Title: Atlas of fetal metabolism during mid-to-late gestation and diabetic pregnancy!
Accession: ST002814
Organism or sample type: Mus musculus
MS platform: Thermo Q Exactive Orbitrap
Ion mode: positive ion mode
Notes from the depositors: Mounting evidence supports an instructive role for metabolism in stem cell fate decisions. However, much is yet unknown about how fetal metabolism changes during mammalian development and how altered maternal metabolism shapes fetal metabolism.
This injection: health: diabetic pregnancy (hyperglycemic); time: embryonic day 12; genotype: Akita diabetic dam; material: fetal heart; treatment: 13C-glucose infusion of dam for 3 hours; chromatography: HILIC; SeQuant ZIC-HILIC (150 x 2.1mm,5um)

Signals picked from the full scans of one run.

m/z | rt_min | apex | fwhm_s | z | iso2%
400.1136 | 5.57 | 1.2e5 | 22 | 1 | -
282.1188 | 5.57 | 1.2e5 | 23 | - | -
341.1730 | 5.57 | 1.1e5 | 23 | - | -
217.0676 | 5.57 | 1.1e5 | 29 | 1 | 16
288.2019 | 5.57 | 5.0e4 | 61 | - | -
188.0914 | 5.57 | 4.8e4 | 32 | - | -
358.1056 | 5.57 | 4.7e4 | 26 | - | -
212.0710 | 5.57 | 4.6e4 | 22 | - | -
187.0709 | 5.57 | 4.4e4 | 22 | - | -
195.0875 | 5.57 | 3.9e4 | 219 | - | -
100.0396 | 5.57 | 3.2e4 | 26 | - | -
171.0887 | 5.57 | 2.6e4 | 39 | - | -
448.0844 | 5.57 | 2.6e4 | 42 | - | -
162.0498 | 5.57 | 2.2e4 | 20 | - | -
428.1550 | 5.57 | 2.1e4 | 26 | - | -
384.1785 | 5.57 | 1.9e4 | 20 | - | -
352.1700 | 5.57 | 1.8e4 | 13 | - | -
130.0496 | 5.57 | 1.7e4 | 19 | - | -
611.2004 | 5.57 | 1.6e4 | 29 | - | -
477.1610 | 5.57 | 1.5e4 | 20 | - | -
245.0763 | 5.57 | 1.5e4 | 16 | - | -
416.0875 | 5.57 | 1.3e4 | 13 | - | -
130.0701 | 5.57 | 1.3e4 | 13 | - | -
280.1618 | 5.57 | 1.3e4 | 22 | - | -
231.1428 | 5.57 | 1.3e4 | 39 | - | -
238.0739 | 5.57 | 1.2e4 | 13 | - | -
189.1482 | 5.57 | 1.1e4 | 39 | - | -
212.0133 | 5.62 | 1.1e5 | 13 | - | -
267.0579 | 5.62 | 8.1e4 | 26 | - | -
269.1349 | 5.62 | 3.9e4 | 16 | - | -
255.1193 | 5.62 | 2.8e4 | 16 | - | -
286.1137 | 5.62 | 2.7e4 | 45 | - | -
84.0812 | 5.62 | 2.5e4 | 26 | - | -
246.0940 | 5.62 | 2.5e4 | 42 | - | -
235.0920 | 5.62 | 2.4e4 | 26 | - | -
244.0788 | 5.62 | 2.1e4 | 36 | - | -
196.0800 | 5.62 | 2.0e4 | 184 | - | -
482.1535 | 5.62 | 1.8e4 | 16 | - | -
500.2951 | 5.62 | 1.8e4 | 19 | - | -
373.1365 | 5.62 | 1.7e4 | 16 | - | -
273.0474 | 5.62 | 1.7e4 | 16 | - | -
198.1233 | 5.62 | 1.7e4 | 162 | - | -
719.2376 | 5.62 | 1.5e4 | 52 | - | -
174.0382 | 5.67 | 9.7e4 | 29 | - | -
70.0654 | 5.67 | 8.9e4 | 10 | - | -
257.0735 | 5.67 | 5.0e4 | 26 | - | -
563.5497 | 5.67 | 4.8e4 | 19 | - | -
190.0121 | 5.67 | 4.2e4 | 23 | - | -
167.0910 | 5.67 | 3.3e4 | 26 | - | -
399.3567 | 5.67 | 3.2e4 | 19 | - | -
256.0584 | 5.67 | 2.0e4 | 58 | - | -
298.2731 | 5.67 | 1.8e4 | 84 | - | -
155.0560 | 5.67 | 1.4e4 | 16 | - | -
296.2575 | 5.67 | 1.4e4 | 45 | - | -
786.1621 | 5.73 | 7.4e4 | 23 | 1 | -
203.1021 | 5.73 | 6.6e4 | 33 | - | -
244.1282 | 5.73 | 6.5e4 | 29 | - | -
216.1225 | 5.73 | 4.3e4 | 39 | - | -
381.1787 | 5.73 | 2.7e4 | 23 | - | -
478.1453 | 5.73 | 2.4e4 | 23 | - | -
181.0490 | 5.73 | 2.1e4 | 26 | - | -
316.1143 | 5.73 | 1.9e4 | 20 | - | -
808.1424 | 5.73 | 1.7e4 | 23 | - | -
145.0969 | 5.73 | 1.5e4 | 42 | - | -
257.2660 | 5.73 | 1.4e4 | 29 | - | -
185.1645 | 5.73 | 1.3e4 | 20 | - | -
267.1190 | 5.78 | 7.7e4 | 20 | - | -
245.1488 | 5.78 | 2.1e4 | 29 | - | -
394.1885 | 5.78 | 1.7e4 | 39 | - | -
113.0599 | 5.78 | 1.5e4 | 39 | - | -
115.0503 | 5.84 | 1.4e5 | 29 | - | -
203.1385 | 5.84 | 6.4e4 | 29 | - | -
397.3410 | 5.84 | 5.8e4 | 33 | - | -
154.0440 | 5.84 | 3.5e4 | 123 | - | -
90.0553 | 5.84 | 2.7e4 | 36 | - | -
404.1468 | 5.84 | 2.7e4 | 29 | - | -
468.1604 | 5.84 | 1.9e4 | 23 | - | -
603.3518 | 5.84 | 1.6e4 | 16 | - | -
224.0910 | 5.84 | 1.4e4 | 39 | - | -
354.2009 | 5.89 | 1.2e5 | 29 | - | -
160.0341 | 5.89 | 1.1e5 | 32 | - | -
248.1232 | 5.89 | 9.9e4 | 23 | - | -
422.1576 | 5.89 | 7.6e4 | 36 | 1 | -
272.0789 | 5.89 | 7.6e4 | 26 | - | -
371.1209 | 5.89 | 5.4e4 | 29 | - | -
498.2789 | 5.89 | 5.3e4 | 26 | - | -
154.0261 | 5.89 | 4.9e4 | 26 | - | -
211.1047 | 5.89 | 3.5e4 | 20 | - | -
155.0423 | 5.89 | 3.3e4 | 23 | - | -
173.0806 | 5.89 | 1.8e4 | 26 | - | -
95.0607 | 5.89 | 1.7e4 | 94 | - | -
120.0840 | 5.95 | 1.1e5 | 26 | - | -
286.1751 | 5.95 | 1.1e5 | 39 | - | -
253.1151 | 5.95 | 7.0e4 | 20 | - | -
252.0473 | 5.95 | 4.0e4 | 29 | - | -
219.1332 | 5.95 | 3.9e4 | 32 | - | -
147.0437 | 5.95 | 3.3e4 | 17 | - | -
275.0968 | 5.95 | 2.2e4 | 17 | - | -
445.1633 | 6.00 | 1.9e5 | 42 | 1 | -
343.2328 | 6.00 | 1.8e5 | 23 | 1 | -
